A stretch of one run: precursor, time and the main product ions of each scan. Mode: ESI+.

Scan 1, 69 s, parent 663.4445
607.2762 = 100.0, 551.2738 = 89.1, 495.2240 = 35.3, 608.2777 = 30.2, 552.3131 = 24.7, 496.2639 = 22.5, 644.8845 = 8.6, 450.0855 = 8.1, 503.8656 = 8.0, 497.2317 = 6.6
627.6752 = 6.3, 575.9022 = 5.4, 644.4598 = 5.3, 619.8969 = 5.0, 408.1469 = 4.8, 343.0844 = 4.7, 390.0620 = 4.7, 635.2408 = 4.5

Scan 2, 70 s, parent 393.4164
268.0995 = 100.0, 377.1995 = 37.8, 269.1132 = 28.1, 335.1262 = 27.2, 376.2878 = 24.3, 376.8873 = 20.1, 335.3401 = 18.8, 211.0110 = 18.5, 374.1070 = 17.3, 145.0682 = 16.7
283.2291 = 16.2, 173.0927 = 14.7, 373.2709 = 12.8, 252.1301 = 12.5, 376.0238 = 12.4, 251.0311 = 12.1, 357.1942 = 11.8, 375.1063 = 11.7

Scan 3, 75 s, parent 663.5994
607.3284 = 100.0, 551.2671 = 70.4, 552.2490 = 37.6, 608.3018 = 19.1, 495.1646 = 17.6, 644.0926 = 11.2, 334.1324 = 11.2, 496.2557 = 9.7, 607.7791 = 8.7, 619.1821 = 8.6
553.2375 = 8.2, 461.0550 = 6.7, 627.1962 = 6.5, 643.4803 = 6.3, 549.3290 = 6.0, 337.9905 = 5.3, 633.3342 = 5.3, 626.8525 = 5.0

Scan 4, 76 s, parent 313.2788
295.1798 = 100.0, 253.0730 = 89.9, 137.1154 = 80.6, 297.2093 = 74.0, 234.0218 = 73.7, 297.9752 = 71.1, 212.1473 = 69.6, 241.9695 = 65.9, 124.0531 = 65.4, 276.8947 = 61.6
268.0987 = 61.0, 113.1231 = 54.4, 102.9905 = 52.7, 232.0221 = 51.9, 293.0516 = 51.1, 294.1805 = 45.7, 209.9592 = 44.8, 267.0854 = 40.5

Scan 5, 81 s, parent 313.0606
227.1301 = 100.0, 296.2761 = 85.7, 295.2429 = 76.5, 237.2870 = 52.8, 264.0475 = 52.5, 204.0780 = 43.7, 191.0510 = 42.5, 293.2327 = 39.7, 279.1896 = 37.7, 253.0592 = 37.1
233.1187 = 37.0, 251.0845 = 35.7, 257.0575 = 35.6, 181.0815 = 33.4, 287.1469 = 33.1, 283.3061 = 33.0, 239.0560 = 32.6, 211.0329 = 32.2

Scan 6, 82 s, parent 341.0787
322.2360 = 100.0, 323.1058 = 74.0, 322.7425 = 62.6, 183.0845 = 49.0, 309.9539 = 48.7, 323.9138 = 48.5, 257.1689 = 46.2, 339.1473 = 45.0, 206.2408 = 41.1, 283.1673 = 40.3
122.0528 = 39.9, 306.2717 = 38.7, 311.9281 = 36.7, 278.9906 = 35.8, 305.3369 = 33.3, 304.2076 = 32.9, 125.0213 = 32.6, 306.9593 = 31.0

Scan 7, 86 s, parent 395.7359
312.1196 = 100.0, 378.1003 = 37.9, 376.2748 = 30.9, 313.0737 = 27.5, 377.3112 = 21.6, 251.1054 = 19.2, 337.1224 = 17.6, 355.1068 = 17.4, 136.0449 = 16.1, 253.2461 = 16.0
335.1323 = 15.9, 361.1187 = 14.1, 363.1028 = 12.5, 268.0636 = 11.9, 350.9424 = 11.7, 378.9467 = 11.4, 269.2068 = 10.5, 364.9575 = 10.0

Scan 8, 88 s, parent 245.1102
216.0810 = 100.0, 227.1905 = 76.8, 120.0881 = 69.2, 201.0784 = 59.1, 151.0534 = 58.1, 224.9815 = 54.6, 175.0588 = 54.5, 210.0221 = 45.6, 217.0023 = 44.4, 203.1767 = 44.2
226.0277 = 41.5, 121.0575 = 31.5, 119.0709 = 26.9, 215.0699 = 24.2, 161.0021 = 22.9, 172.9647 = 20.6, 176.9903 = 19.6, 131.1144 = 16.8

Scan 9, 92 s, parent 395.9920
312.0768 = 100.0, 378.1633 = 28.4, 313.0509 = 27.8, 269.1835 = 27.1, 253.1414 = 20.2, 335.1307 = 20.2, 376.2359 = 19.7, 251.1217 = 15.3, 351.2310 = 15.2, 202.0469 = 14.9
379.0677 = 13.5, 377.1470 = 12.4, 136.0175 = 12.2, 381.2474 = 12.2, 337.2127 = 11.8, 294.1342 = 11.4, 320.0323 = 11.1, 363.3316 = 11.0

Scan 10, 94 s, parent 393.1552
268.1800 = 100.0, 148.9872 = 79.7, 376.2831 = 51.0, 251.1019 = 49.7, 269.1525 = 44.5, 371.2186 = 41.8, 374.9701 = 41.3, 377.3296 = 41.1, 335.2851 = 39.0, 267.0651 = 31.5
199.0810 = 29.9, 279.0930 = 27.1, 382.8701 = 26.9, 235.0559 = 21.4, 375.8991 = 21.1, 332.9100 = 18.1, 381.9961 = 17.8, 363.2253 = 17.0

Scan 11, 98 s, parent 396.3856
312.0615 = 100.0, 378.0479 = 26.7, 313.0486 = 18.9, 294.0790 = 16.8, 276.1088 = 16.6, 136.0200 = 16.2, 269.0953 = 14.9, 363.1516 = 14.5, 378.2453 = 13.8, 378.9799 = 11.9
377.0708 = 10.5, 337.2966 = 10.3, 335.0244 = 9.9, 279.9978 = 9.1, 379.2724 = 8.5, 311.2592 = 8.0, 308.0698 = 7.3, 253.0228 = 7.2

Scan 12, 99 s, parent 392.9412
268.1017 = 100.0, 335.1641 = 47.6, 148.9340 = 41.1, 374.0821 = 41.0, 267.1169 = 30.7, 250.9791 = 30.4, 269.0933 = 29.3, 376.3045 = 27.6, 373.1062 = 27.5, 249.1114 = 21.9
165.1781 = 21.2, 334.0844 = 20.9, 195.0277 = 20.9, 352.2669 = 20.4, 166.9643 = 20.3, 209.1351 = 19.0, 315.3462 = 18.2, 377.8322 = 17.8

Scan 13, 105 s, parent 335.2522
210.9686 = 100.0, 316.9882 = 56.8, 319.1027 = 42.9, 317.9951 = 39.9, 212.0271 = 37.9, 316.0293 = 30.0, 236.0734 = 21.7, 318.1815 = 21.6, 238.0022 = 21.3, 213.0217 = 18.3
277.9979 = 17.1, 298.0125 = 16.7, 315.0646 = 16.4, 269.8969 = 15.9, 159.9344 = 14.9, 276.8342 = 14.9, 242.9372 = 14.8, 230.0691 = 14.7

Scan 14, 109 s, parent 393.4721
268.1367 = 100.0, 376.2918 = 37.3, 267.1205 = 36.8, 280.1021 = 33.4, 377.2720 = 28.3, 269.1180 = 24.8, 373.8633 = 19.7, 251.1409 = 18.5, 351.0372 = 15.6, 271.9520 = 15.1
239.0850 = 14.4, 349.9885 = 14.4, 331.9417 = 14.2, 209.0547 = 14.2, 335.3090 = 13.9, 379.2718 = 13.2, 223.0271 = 13.1, 374.2815 = 13.0

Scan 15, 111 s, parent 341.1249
322.1352 = 100.0, 294.1188 = 34.9, 321.0698 = 33.0, 323.3325 = 25.4, 253.0218 = 25.3, 282.1638 = 22.4, 283.3069 = 21.0, 229.0531 = 19.1, 155.0218 = 18.5, 311.2091 = 18.4
297.0775 = 18.4, 265.3101 = 18.3, 109.8689 = 18.1, 182.9592 = 17.0, 313.3255 = 16.9, 256.7094 = 16.6, 296.7165 = 16.4, 237.8656 = 15.7

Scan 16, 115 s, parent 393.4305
268.0611 = 100.0, 376.2575 = 81.4, 269.1115 = 72.6, 335.1306 = 59.5, 372.6876 = 55.3, 377.2344 = 52.6, 357.9881 = 35.4, 267.1208 = 34.0, 251.0607 = 31.9, 270.2093 = 30.6
371.2136 = 28.1, 199.1071 = 24.0, 378.4545 = 23.5, 374.9884 = 23.4, 383.3343 = 23.1, 375.3558 = 22.3, 223.0859 = 22.2, 268.1998 = 22.2

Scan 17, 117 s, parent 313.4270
295.1847 = 100.0, 279.1091 = 87.3, 311.8624 = 60.4, 266.0615 = 55.5, 267.0917 = 54.0, 296.1407 = 49.0, 294.0847 = 46.9, 277.2408 = 46.5, 172.0842 = 31.9, 117.0422 = 29.9
160.1781 = 27.9, 287.2742 = 24.7, 177.1157 = 23.0, 227.0251 = 22.3, 294.8344 = 20.6, 175.1467 = 20.4, 243.0528 = 19.9, 253.9995 = 19.6

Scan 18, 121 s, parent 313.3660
295.1578 = 100.0, 267.2269 = 48.1, 296.1972 = 48.0, 239.1775 = 42.7, 123.0859 = 37.1, 159.1691 = 35.9, 211.2529 = 30.3, 243.1322 = 30.2, 270.8877 = 28.5, 249.0735 = 27.0
277.2021 = 26.8, 302.7411 = 25.3, 221.0532 = 22.3, 293.2713 = 20.9, 294.9047 = 18.7, 242.9104 = 18.2, 226.9594 = 17.8, 212.0170 = 16.8

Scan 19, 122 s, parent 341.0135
322.0687 = 100.0, 323.1014 = 38.3, 321.0810 = 27.2, 265.2045 = 21.2, 330.8122 = 19.9, 279.1248 = 16.8, 311.1901 = 14.4, 179.2091 = 13.5, 334.9936 = 11.5, 110.0197 = 10.6
324.0331 = 10.3, 304.2530 = 10.2, 257.2727 = 9.4, 280.2092 = 9.3, 246.9594 = 9.0, 256.0531 = 8.6, 207.0222 = 8.6, 225.1540 = 8.5

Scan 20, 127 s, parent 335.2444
317.1607 = 100.0, 237.0237 = 77.6, 237.9990 = 72.8, 142.0032 = 70.6, 227.2716 = 58.4, 316.0439 = 54.4, 251.9905 = 52.4, 272.9907 = 48.5, 246.9967 = 48.4, 279.9597 = 46.4
326.0843 = 45.9, 223.9231 = 44.1, 249.0230 = 42.5, 202.0334 = 41.1, 250.9979 = 39.9, 288.0751 = 36.9, 294.0919 = 36.0, 318.1016 = 34.6

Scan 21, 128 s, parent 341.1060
265.1425 = 100.0, 299.0144 = 75.3, 321.2420 = 68.6, 283.1469 = 66.8, 215.2406 = 65.8, 304.0844 = 57.7, 323.0845 = 50.4, 165.0724 = 50.1, 319.8660 = 49.3, 305.7727 = 41.9
322.0490 = 41.7, 312.8030 = 38.3, 293.8407 = 37.0, 295.0583 = 36.7, 305.2026 = 35.9, 271.1484 = 35.5, 217.1738 = 33.2, 245.1156 = 33.1

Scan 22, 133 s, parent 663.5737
607.2723 = 100.0, 551.2519 = 97.4, 552.2721 = 48.0, 495.3150 = 38.5, 608.2134 = 26.7, 496.1987 = 21.5, 647.0002 = 14.9, 545.4625 = 14.8, 550.3641 = 14.1, 600.8353 = 11.6
616.9371 = 11.3, 645.9455 = 11.2, 336.2123 = 10.2, 634.1761 = 9.8, 638.7336 = 9.1, 633.2106 = 9.1, 642.2748 = 9.1, 614.3363 = 8.6

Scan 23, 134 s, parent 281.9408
265.2073 = 100.0, 247.2444 = 94.9, 180.0382 = 57.2, 245.1887 = 45.2, 263.1499 = 43.5, 163.1280 = 33.3, 121.1269 = 26.1, 167.0489 = 21.7, 170.1155 = 20.3, 198.0759 = 19.7
161.1866 = 19.4, 191.0823 = 19.1, 181.0194 = 14.5, 226.1897 = 13.9, 248.1164 = 13.5, 153.1149 = 13.4, 244.1466 = 13.0, 183.9657 = 10.5

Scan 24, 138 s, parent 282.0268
263.1088 = 100.0, 247.2205 = 94.4, 265.2906 = 92.8, 177.1422 = 50.7, 245.2642 = 48.9, 135.1011 = 35.5, 179.9581 = 32.9, 181.1140 = 22.9, 149.0862 = 21.3, 226.9907 = 20.8
207.8638 = 20.6, 191.0386 = 20.5, 181.9965 = 19.9, 215.9596 = 19.6, 180.1532 = 19.3, 202.9286 = 18.9, 246.2399 = 18.6, 111.0977 = 18.3

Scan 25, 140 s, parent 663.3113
551.2693 = 100.0, 607.2874 = 93.3, 552.2456 = 35.1, 495.2292 = 32.9, 608.3134 = 28.6, 496.3312 = 12.5, 634.0239 = 12.0, 562.8053 = 11.0, 608.4916 = 10.9, 636.3356 = 10.4
476.9905 = 10.2, 653.8030 = 8.6, 659.0977 = 8.4, 643.8044 = 8.3, 530.3994 = 7.8, 638.3033 = 7.8, 643.5193 = 7.5, 551.6573 = 7.5

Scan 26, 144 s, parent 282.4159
265.2249 = 100.0, 247.2095 = 66.7, 263.2032 = 58.4, 181.0476 = 22.9, 149.9600 = 17.7, 191.2298 = 16.8, 183.2093 = 16.5, 245.2468 = 14.1, 225.0846 = 13.6, 264.0731 = 11.9
151.0124 = 11.3, 226.1855 = 11.2, 248.1824 = 11.0, 254.0282 = 11.0, 177.2305 = 10.2, 241.1468 = 9.5, 199.1435 = 9.2, 195.0578 = 8.7

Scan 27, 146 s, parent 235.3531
173.1570 = 100.0, 215.8918 = 59.7, 229.8965 = 43.8, 188.9547 = 42.8, 109.0843 = 42.8, 159.0825 = 41.6, 217.1429 = 26.5, 205.0232 = 22.1, 135.0839 = 18.1, 215.1157 = 18.1
216.9812 = 17.8, 184.9282 = 15.6, 191.0378 = 13.7, 165.0228 = 9.4, 102.0216 = 9.2, 206.1461 = 9.0, 216.0736 = 8.0, 205.2296 = 5.8

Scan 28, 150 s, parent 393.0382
268.1247 = 100.0, 376.2351 = 60.7, 149.0085 = 50.2, 269.1303 = 33.0, 373.9342 = 21.6, 375.2144 = 21.4, 251.1382 = 20.8, 213.0410 = 20.2, 389.4520 = 19.3, 267.1372 = 17.1
233.0843 = 16.6, 375.9001 = 16.3, 166.9693 = 13.7, 277.0843 = 13.5, 278.7447 = 13.5, 253.0755 = 13.4, 374.2640 = 13.2, 211.0914 = 12.9

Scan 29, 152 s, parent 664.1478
607.2894 = 100.0, 551.2112 = 83.5, 608.3378 = 28.9, 552.2347 = 25.2, 334.0312 = 17.9, 495.2993 = 17.7, 496.2741 = 15.8, 623.1157 = 10.9, 515.7092 = 10.8, 561.3616 = 10.7
646.1337 = 10.6, 552.4156 = 10.4, 497.2270 = 10.3, 568.0868 = 9.1, 553.1028 = 8.9, 549.1538 = 8.1, 607.5951 = 7.9, 415.0531 = 7.8

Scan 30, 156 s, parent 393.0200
268.1734 = 100.0, 335.2007 = 54.0, 278.9822 = 53.1, 269.1356 = 50.2, 376.2273 = 37.0, 148.9050 = 27.9, 225.0156 = 27.3, 333.0085 = 25.0, 377.2706 = 24.6, 374.0423 = 22.3
365.3969 = 21.4, 267.2245 = 21.1, 239.1204 = 20.0, 334.0795 = 19.7, 352.3712 = 17.6, 373.1057 = 16.7, 323.2549 = 16.5, 306.1173 = 16.3

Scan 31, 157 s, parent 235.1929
191.0190 = 100.0, 191.9818 = 80.8, 187.1463 = 55.5, 192.9402 = 42.1, 189.0531 = 38.4, 163.2023 = 28.0, 215.0774 = 26.3, 159.0956 = 24.0, 231.7414 = 24.0, 121.1151 = 22.8
177.1782 = 22.8, 215.8975 = 19.3, 217.0834 = 18.4, 193.0802 = 15.3, 214.8597 = 14.3, 175.8350 = 13.4, 189.9261 = 10.6, 211.8332 = 8.7

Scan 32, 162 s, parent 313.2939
277.1804 = 100.0, 176.9593 = 88.1, 237.1263 = 73.4, 295.9276 = 69.3, 243.0844 = 63.3, 294.1552 = 56.0, 172.1378 = 55.8, 267.0512 = 55.4, 295.3166 = 52.8, 294.3415 = 46.2
131.0532 = 44.9, 287.9930 = 43.8, 298.0031 = 42.4, 107.1142 = 40.2, 227.1503 = 36.9, 197.0844 = 36.8, 290.7795 = 36.8, 255.8678 = 36.7

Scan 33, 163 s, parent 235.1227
217.0430 = 100.0, 173.0847 = 58.7, 199.0696 = 52.9, 191.0627 = 39.8, 161.0528 = 36.0, 159.0667 = 22.0, 209.8972 = 21.9, 215.1544 = 20.7, 173.9284 = 18.2, 204.9966 = 17.4
177.0531 = 16.7, 177.9587 = 15.4, 220.0214 = 14.8, 164.8708 = 13.1, 142.0220 = 12.2, 205.1539 = 9.8, 190.0217 = 9.2, 175.0013 = 8.9

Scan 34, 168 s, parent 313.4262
295.1259 = 100.0, 176.9228 = 65.6, 267.2431 = 52.9, 201.1633 = 52.3, 109.1369 = 49.2, 277.0123 = 43.4, 188.9919 = 39.0, 281.9701 = 37.5, 276.1155 = 37.1, 238.9282 = 36.1
297.0917 = 31.6, 297.8366 = 28.9, 256.0531 = 27.3, 278.3360 = 25.9, 220.2125 = 25.1, 270.2091 = 24.3, 267.0323 = 23.8, 145.9279 = 22.7

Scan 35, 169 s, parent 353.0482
334.0431 = 100.0, 336.1900 = 27.8, 214.9911 = 20.1, 285.0017 = 19.8, 331.1848 = 17.2, 333.1545 = 16.1, 290.9802 = 14.9, 335.0562 = 13.6, 334.1890 = 12.8, 316.9485 = 11.1
353.0476 = 10.9, 288.8344 = 8.7, 317.9188 = 8.2, 339.1781 = 8.2, 269.0828 = 7.6, 310.0559 = 7.5, 108.9540 = 6.9, 351.3986 = 6.7

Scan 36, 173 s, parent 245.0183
215.0608 = 100.0, 120.0350 = 69.5, 225.1225 = 59.3, 209.0413 = 47.5, 226.2020 = 36.2, 158.0219 = 34.3, 160.1139 = 32.2, 147.1154 = 31.5, 159.2096 = 23.0, 199.0844 = 22.6
221.8903 = 20.6, 183.1244 = 20.5, 132.8983 = 16.1, 189.1781 = 15.1, 186.1464 = 14.9, 227.0593 = 14.1, 175.2090 = 13.5, 226.8343 = 12.1

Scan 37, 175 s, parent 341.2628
323.1378 = 100.0, 322.1577 = 84.4, 305.0142 = 37.5, 327.2094 = 36.5, 181.1159 = 35.0, 313.1605 = 31.5, 235.9348 = 30.7, 159.0599 = 28.8, 321.0536 = 27.3, 281.1188 = 21.7
265.2811 = 21.2, 150.9903 = 21.1, 325.9969 = 20.6, 335.9907 = 20.0, 319.9818 = 18.3, 306.7094 = 18.2, 109.1300 = 16.4, 126.0844 = 16.3

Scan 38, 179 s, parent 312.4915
176.9949 = 100.0, 145.0284 = 80.0, 188.0310 = 51.4, 294.0651 = 10.9, 145.9755 = 10.3, 178.0157 = 9.1, 269.9284 = 7.7, 116.9544 = 6.1, 294.9907 = 5.5, 170.9908 = 4.9
257.1902 = 4.8, 276.0871 = 4.6, 257.7965 = 4.5, 284.9663 = 4.2, 267.1171 = 4.0, 295.1966 = 3.6, 205.1459 = 3.4, 278.8967 = 3.4

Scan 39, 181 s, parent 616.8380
334.1246 = 100.0, 600.0805 = 62.7, 585.1477 = 60.4, 569.8728 = 60.0, 607.4576 = 55.6, 574.8081 = 52.1, 383.9594 = 43.8, 598.2374 = 43.1, 465.0113 = 39.1, 465.8206 = 37.9
333.1450 = 37.4, 421.0221 = 37.1, 598.8019 = 36.9, 599.1017 = 35.8, 344.9600 = 35.7, 556.8503 = 33.5, 580.1926 = 32.3, 463.0536 = 32.2

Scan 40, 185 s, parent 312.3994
177.0349 = 100.0, 145.0699 = 86.3, 188.0190 = 50.3, 178.0773 = 9.7, 189.1082 = 7.6, 283.1044 = 7.3, 133.0300 = 7.1, 295.0932 = 6.8, 293.1956 = 5.7, 236.9906 = 5.4
255.0610 = 5.3, 145.9285 = 4.8, 151.0656 = 4.8, 175.1003 = 4.6, 239.7425 = 4.4, 172.2092 = 4.3, 137.0424 = 4.2, 257.1158 = 4.0

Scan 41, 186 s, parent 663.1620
551.2679 = 100.0, 607.2885 = 55.4, 495.2348 = 43.8, 552.2271 = 30.0, 608.2876 = 24.5, 644.0610 = 21.0, 496.1958 = 19.0, 645.0262 = 12.6, 511.1407 = 12.3, 647.2368 = 11.6
645.2734 = 9.3, 652.6795 = 9.2, 647.8052 = 9.1, 569.7098 = 8.5, 600.1603 = 8.4, 603.7419 = 8.4, 551.8035 = 8.4, 640.3889 = 8.3

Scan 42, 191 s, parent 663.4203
607.3019 = 100.0, 551.2311 = 94.4, 552.2593 = 35.1, 608.3143 = 25.6, 495.1237 = 23.8, 607.4784 = 20.6, 627.0035 = 18.4, 496.2631 = 14.7, 618.8768 = 13.4, 549.3004 = 12.5
647.1177 = 12.1, 495.3572 = 11.6, 338.1931 = 11.1, 637.5851 = 10.5, 471.0810 = 10.3, 644.2360 = 10.2, 524.5530 = 9.8, 588.9905 = 9.5

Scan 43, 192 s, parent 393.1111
268.0885 = 100.0, 376.0635 = 59.9, 278.9980 = 39.1, 149.0163 = 34.5, 269.1502 = 26.7, 363.2081 = 24.1, 375.1858 = 21.7, 365.8957 = 21.2, 374.1157 = 18.9, 371.7024 = 17.2
373.1624 = 16.0, 335.2022 = 15.7, 348.0247 = 15.3, 315.0327 = 14.9, 366.2660 = 14.2, 236.1380 = 14.2, 283.2703 = 12.6, 380.2656 = 12.5

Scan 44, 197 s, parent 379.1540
333.9992 = 100.0, 251.1277 = 90.0, 252.1154 = 85.2, 332.0372 = 75.0, 361.9726 = 72.1, 185.1514 = 66.7, 335.1869 = 60.7, 159.0775 = 59.0, 195.0893 = 56.3, 370.0717 = 52.3
322.1245 = 50.2, 361.1442 = 48.5, 267.0531 = 39.8, 334.1445 = 39.7, 223.0844 = 39.4, 143.0809 = 39.4, 347.1117 = 37.7, 370.8967 = 34.7

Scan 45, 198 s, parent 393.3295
268.1484 = 100.0, 376.2378 = 63.9, 363.9478 = 60.8, 267.2313 = 53.6, 269.1362 = 50.7, 375.2304 = 40.7, 335.1420 = 30.7, 377.0956 = 28.4, 323.2033 = 23.1, 338.2177 = 18.3
364.7893 = 18.2, 349.1434 = 17.2, 322.1235 = 16.8, 336.3275 = 16.6, 374.1133 = 16.1, 332.1628 = 16.0, 373.3694 = 15.2, 372.0063 = 15.2

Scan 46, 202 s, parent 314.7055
257.2029 = 100.0, 295.8930 = 91.5, 297.0558 = 86.2, 295.0299 = 84.9, 267.1931 = 84.8, 243.1156 = 68.6, 213.1492 = 67.0, 255.0926 = 66.5, 227.1529 = 64.2, 296.2414 = 63.3
269.3031 = 47.9, 172.1459 = 40.6, 276.8354 = 40.4, 229.1782 = 40.3, 282.8734 = 39.8, 216.8352 = 38.9, 258.1318 = 38.0, 297.3292 = 37.7

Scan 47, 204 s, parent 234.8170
217.2012 = 100.0, 191.1512 = 48.6, 205.1358 = 46.0, 215.1315 = 28.4, 117.0530 = 25.0, 189.1156 = 24.8, 170.9905 = 21.3, 158.9900 = 20.3, 130.1155 = 19.3, 121.1155 = 18.0
215.8257 = 17.8, 122.9282 = 17.2, 190.0536 = 14.6, 159.9908 = 14.3, 172.1457 = 13.5, 232.2713 = 12.7, 163.1472 = 11.8, 133.1466 = 9.8

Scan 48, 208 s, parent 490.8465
472.9845 = 100.0, 471.9742 = 85.2, 430.1061 = 66.0, 473.9638 = 64.2, 444.0577 = 59.5, 444.8759 = 58.6, 473.2133 = 57.5, 428.8390 = 50.6, 461.9445 = 47.9, 471.0512 = 47.3
450.1262 = 42.3, 434.0772 = 40.0, 471.4236 = 39.9, 335.0565 = 38.3, 335.9694 = 38.2, 283.0640 = 38.1, 446.1597 = 36.8, 431.0219 = 36.0

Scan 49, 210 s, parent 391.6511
268.1321 = 100.0, 148.9821 = 88.6, 375.0735 = 59.4, 372.9946 = 47.8, 351.9372 = 25.7, 373.2386 = 22.3, 363.9570 = 20.0, 372.0281 = 19.8, 267.1508 = 19.5, 376.9324 = 18.9
295.0788 = 18.4, 253.1172 = 18.0, 279.1069 = 17.4, 345.8851 = 16.6, 371.6984 = 16.1, 317.9596 = 15.7, 331.1114 = 15.4, 335.1698 = 15.0

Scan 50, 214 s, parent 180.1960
162.0371 = 100.0, 151.9751 = 92.6, 149.9592 = 84.2, 177.9342 = 76.7, 160.2102 = 35.0, 112.0686 = 24.5, 152.1996 = 23.3, 159.8955 = 8.6, 154.0805 = 4.8

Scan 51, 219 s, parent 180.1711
161.9746 = 100.0, 160.0219 = 32.9, 152.0634 = 26.0, 177.8656 = 23.8, 161.0213 = 14.7, 112.0099 = 8.2, 109.0508 = 6.8, 162.8533 = 1.9

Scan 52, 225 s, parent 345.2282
313.0533 = 100.0, 314.0420 = 20.2, 169.0092 = 15.1, 327.9757 = 7.8, 327.2949 = 5.0, 136.0983 = 4.9, 327.0684 = 4.9, 242.0730 = 4.8, 262.1143 = 4.6, 230.0845 = 4.4
285.2112 = 3.5, 326.1832 = 3.5, 335.0529 = 3.5, 125.1156 = 3.2, 309.1391 = 3.2, 317.2092 = 3.2, 312.1045 = 2.7, 314.2062 = 2.6

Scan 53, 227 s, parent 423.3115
404.0002 = 100.0, 403.8123 = 88.3, 405.9297 = 81.1, 153.1361 = 78.4, 406.9465 = 70.1, 369.1488 = 64.2, 405.2363 = 58.0, 347.1157 = 48.0, 215.8344 = 46.9, 365.0532 = 44.7
312.1499 = 42.6, 172.9593 = 41.2, 417.9597 = 38.9, 400.1852 = 38.9, 385.6794 = 37.6, 310.1771 = 36.3, 391.9305 = 36.3, 393.7536 = 35.9

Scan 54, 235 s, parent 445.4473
133.0557 = 100.0, 427.1689 = 89.7, 426.1891 = 79.1, 188.9871 = 77.4, 177.0818 = 60.4, 401.1462 = 55.7, 145.0293 = 52.2, 357.1628 = 50.2, 428.2160 = 38.5, 207.0897 = 34.6
403.0108 = 31.4, 417.8809 = 31.1, 295.0305 = 30.7, 424.9578 = 29.0, 345.9140 = 27.8, 327.0341 = 27.7, 339.1648 = 27.0, 358.0704 = 24.5

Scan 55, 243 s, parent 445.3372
426.2138 = 100.0, 428.2735 = 74.5, 427.3432 = 52.2, 429.1717 = 50.3, 427.1244 = 49.5, 251.0849 = 38.0, 385.1417 = 32.9, 222.1134 = 32.1, 327.1958 = 29.9, 133.0606 = 28.0
355.8490 = 27.2, 414.0253 = 26.7, 399.0514 = 24.1, 145.1128 = 23.2, 352.0479 = 22.2, 176.9691 = 22.1, 401.2563 = 22.1, 376.1721 = 21.8

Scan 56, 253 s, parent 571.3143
297.0709 = 100.0, 553.0154 = 51.9, 534.0343 = 43.3, 527.4146 = 43.2, 552.2047 = 37.2, 553.8571 = 30.0, 329.0264 = 27.6, 488.1960 = 27.1, 524.1334 = 22.1, 533.1157 = 22.0
426.9908 = 20.9, 321.0845 = 20.5, 561.7365 = 20.5, 297.9785 = 20.5, 554.1213 = 20.1, 335.0103 = 20.0, 551.7793 = 19.8, 541.8655 = 19.5

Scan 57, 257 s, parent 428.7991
413.2827 = 100.0, 410.3011 = 83.4, 412.2676 = 59.2, 398.2074 = 33.2, 234.1701 = 28.5, 414.3635 = 21.1, 309.9904 = 18.7, 169.1173 = 16.5, 126.1664 = 16.3, 411.1116 = 16.0
181.1278 = 15.7, 251.9922 = 14.4, 419.4906 = 14.1, 235.1469 = 12.7, 178.1055 = 12.6, 394.3871 = 12.4, 128.0830 = 12.0, 159.0540 = 11.9

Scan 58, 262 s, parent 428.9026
412.2928 = 100.0, 413.2062 = 93.8, 410.2488 = 67.3, 398.3363 = 40.8, 396.2512 = 35.6, 267.1520 = 33.6, 411.0341 = 32.3, 411.9028 = 27.5, 409.1518 = 23.1, 221.0074 = 22.3
234.1624 = 20.8, 387.9575 = 19.1, 310.1732 = 17.7, 338.1068 = 17.2, 384.0250 = 15.0, 422.0640 = 14.8, 183.0503 = 14.5, 181.0597 = 12.6

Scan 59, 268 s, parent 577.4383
533.2339 = 100.0, 295.1683 = 99.4, 489.2033 = 97.5, 414.3549 = 62.0, 176.8461 = 60.3, 415.3405 = 55.9, 560.1569 = 55.8, 571.4581 = 49.8, 559.1338 = 47.5, 239.0847 = 45.4
327.0975 = 39.9, 467.0073 = 38.6, 531.2116 = 34.6, 171.0334 = 33.5, 399.0093 = 33.4, 383.1776 = 33.2, 296.3051 = 32.6, 214.9534 = 32.0

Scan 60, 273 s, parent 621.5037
577.2387 = 100.0, 383.1592 = 57.9, 339.1351 = 57.7, 533.2217 = 51.8, 427.1952 = 40.0, 221.0699 = 36.9, 177.0793 = 35.0, 239.0299 = 33.9, 283.0769 = 32.3, 605.0898 = 30.3
471.1839 = 29.4, 239.9910 = 29.2, 584.3694 = 26.4, 489.1740 = 21.9, 276.9297 = 21.4, 590.9735 = 21.4, 526.9431 = 20.4, 259.1722 = 19.8

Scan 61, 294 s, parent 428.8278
412.2713 = 100.0, 410.2714 = 29.2, 413.1604 = 24.3, 411.1303 = 17.2, 409.0345 = 11.3, 267.1279 = 11.2, 338.0349 = 10.9, 384.0778 = 10.2, 405.4165 = 8.3, 395.1122 = 7.0
380.9921 = 6.7, 314.9280 = 6.1, 365.9017 = 5.7, 172.9240 = 5.7, 339.0488 = 5.3, 411.3643 = 5.3, 382.3596 = 5.3, 419.0973 = 5.2

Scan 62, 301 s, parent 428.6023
421.1902 = 100.0, 412.2148 = 86.7, 409.1174 = 56.4, 410.2987 = 42.6, 410.0373 = 41.3, 382.0733 = 33.8, 411.1748 = 33.2, 269.2067 = 25.7, 214.0643 = 23.6, 418.6950 = 20.6
413.1669 = 20.4, 393.1172 = 18.3, 369.1377 = 14.6, 399.1676 = 14.5, 276.0389 = 13.1, 398.2761 = 12.1, 327.0285 = 11.5, 392.1951 = 11.5

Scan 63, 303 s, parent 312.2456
293.0804 = 100.0, 145.0120 = 46.2, 276.0275 = 31.7, 295.1151 = 30.5, 292.1212 = 29.9, 218.0640 = 28.5, 294.0421 = 27.5, 228.1126 = 22.9, 288.9930 = 22.7, 235.1748 = 21.8
191.9594 = 17.5, 117.0591 = 16.8, 176.9361 = 16.5, 250.0873 = 15.1, 175.0842 = 14.0, 274.9998 = 13.7, 142.9806 = 13.7, 172.9601 = 13.2

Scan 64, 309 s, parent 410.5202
391.2363 = 100.0, 392.1711 = 94.2, 395.2252 = 84.2, 211.0959 = 58.8, 173.0656 = 57.7, 378.3250 = 56.9, 396.1956 = 41.4, 205.1191 = 39.8, 206.0531 = 33.9, 303.1294 = 33.8
284.1779 = 33.6, 392.3741 = 33.3, 299.2092 = 32.8, 386.3658 = 32.2, 394.2353 = 31.5, 365.0756 = 30.9, 282.9831 = 29.3, 225.9278 = 29.1

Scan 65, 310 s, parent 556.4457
537.9381 = 100.0, 539.9320 = 45.9, 538.9172 = 18.0, 163.0228 = 12.5, 537.0291 = 12.4, 538.7117 = 10.5, 520.2072 = 10.1, 510.8673 = 8.8, 511.9643 = 8.1, 296.0532 = 7.2
301.9285 = 7.0, 303.0368 = 7.0, 481.8974 = 6.7, 536.7588 = 6.6, 494.9907 = 6.5, 494.0264 = 6.3, 540.2095 = 6.2, 496.9833 = 5.9

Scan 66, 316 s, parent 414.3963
396.3146 = 100.0, 412.2606 = 73.8, 343.2404 = 68.5, 398.2688 = 50.5, 344.2251 = 42.0, 399.3452 = 35.5, 183.0827 = 28.9, 396.8973 = 20.4, 395.2059 = 16.2, 169.1489 = 15.9
159.1334 = 13.6, 397.2530 = 13.4, 157.0842 = 9.8, 370.2092 = 8.7, 142.9454 = 8.5, 206.2090 = 8.3, 234.1796 = 7.8, 355.3345 = 7.8

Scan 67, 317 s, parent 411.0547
393.0878 = 100.0, 392.0811 = 80.3, 397.2672 = 68.3, 394.2292 = 54.2, 391.1858 = 45.7, 126.1115 = 45.4, 364.1731 = 44.7, 396.2466 = 43.5, 394.0161 = 32.9, 334.1120 = 32.7
352.1154 = 30.1, 329.1381 = 27.7, 266.9885 = 26.8, 309.7556 = 26.0, 352.8660 = 24.3, 351.0927 = 22.1, 270.9774 = 21.9, 114.9290 = 20.7

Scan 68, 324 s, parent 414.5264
412.2814 = 100.0, 398.2828 = 53.3, 396.2576 = 41.2, 397.1389 = 24.3, 271.0363 = 17.1, 199.0877 = 15.3, 395.1354 = 12.9, 343.2278 = 11.8, 394.1127 = 8.4, 359.0218 = 7.9
344.1248 = 7.6, 158.9997 = 7.1, 313.1165 = 7.0, 156.9801 = 6.4, 170.8970 = 6.0, 399.1247 = 5.9, 378.2932 = 5.6, 267.2093 = 5.5

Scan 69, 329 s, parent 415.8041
370.2851 = 100.0, 371.2443 = 41.8, 397.1698 = 29.7, 398.2000 = 21.6, 343.3506 = 19.2, 344.2388 = 18.6, 399.0927 = 17.2, 382.2426 = 15.2, 396.2947 = 13.8, 342.2059 = 12.3
387.1015 = 11.1, 396.1161 = 10.9, 183.1752 = 10.8, 380.1836 = 10.2, 253.1453 = 10.1, 147.1104 = 10.1, 157.0542 = 9.6, 209.1480 = 9.1

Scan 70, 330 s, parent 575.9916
414.3145 = 100.0, 415.3486 = 22.2, 556.1210 = 16.0, 396.3452 = 9.2, 574.2826 = 8.2, 559.1124 = 6.1, 557.0974 = 5.4, 558.0436 = 5.2, 558.3270 = 4.9, 556.3801 = 3.6
558.7941 = 3.4, 538.2025 = 3.3, 398.1937 = 3.2, 539.0950 = 2.9, 251.1365 = 2.6, 513.2286 = 2.5, 539.6156 = 2.4, 380.1971 = 2.4

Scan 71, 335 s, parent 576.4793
414.2909 = 100.0, 558.2467 = 98.4, 378.2680 = 97.9, 379.2925 = 60.3, 396.2896 = 39.5, 559.3422 = 30.1, 557.1110 = 29.5, 559.0066 = 21.4, 558.4200 = 21.4, 415.3120 = 20.2
416.4034 = 20.0, 560.1890 = 18.4, 533.2307 = 13.5, 531.1084 = 13.4, 424.1303 = 9.4, 556.6472 = 9.1, 380.3371 = 8.5, 540.1699 = 8.2

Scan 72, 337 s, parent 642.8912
411.2213 = 100.0, 623.1315 = 55.2, 625.1790 = 48.6, 624.1075 = 28.7, 412.1926 = 17.1, 626.2701 = 16.7, 501.1233 = 15.1, 322.1490 = 11.9, 488.0967 = 9.8, 536.2452 = 7.0
354.1442 = 6.6, 410.7706 = 6.6, 209.0956 = 5.6, 504.1302 = 5.5, 203.0874 = 4.8, 508.2398 = 4.6, 181.0983 = 4.6, 518.1409 = 4.5

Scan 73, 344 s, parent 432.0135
412.2350 = 100.0, 414.2661 = 93.4, 251.1466 = 73.5, 428.2919 = 56.5, 430.3073 = 54.3, 415.1772 = 43.3, 413.2162 = 40.4, 223.1861 = 24.3, 195.0911 = 23.5, 269.1398 = 19.5
410.2249 = 18.9, 310.1276 = 17.7, 429.2543 = 17.3, 157.1342 = 17.3, 126.1591 = 14.9, 155.0948 = 14.5, 143.0888 = 14.1, 181.0700 = 14.0

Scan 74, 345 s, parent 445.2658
427.2195 = 100.0, 428.2404 = 50.3, 425.2601 = 47.5, 426.1566 = 45.8, 409.2152 = 43.7, 382.2462 = 28.7, 400.1942 = 21.8, 137.0452 = 20.5, 301.1157 = 18.5, 410.1938 = 18.2
247.1023 = 17.5, 399.1383 = 14.7, 275.0858 = 12.5, 201.0732 = 12.1, 299.0594 = 12.0, 265.1403 = 12.0, 255.1412 = 11.8, 293.1691 = 11.8

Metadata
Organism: Fungi
Mass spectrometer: amaZon X
Preparation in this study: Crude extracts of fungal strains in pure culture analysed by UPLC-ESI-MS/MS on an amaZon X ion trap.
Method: UPLC-ESI-MS/MS, amaZon X
Material: crude extract of pure fungal culture
Setting: root endosphere isolate
Data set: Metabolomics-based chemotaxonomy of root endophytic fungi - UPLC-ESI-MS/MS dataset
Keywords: Endophytes, Fungi
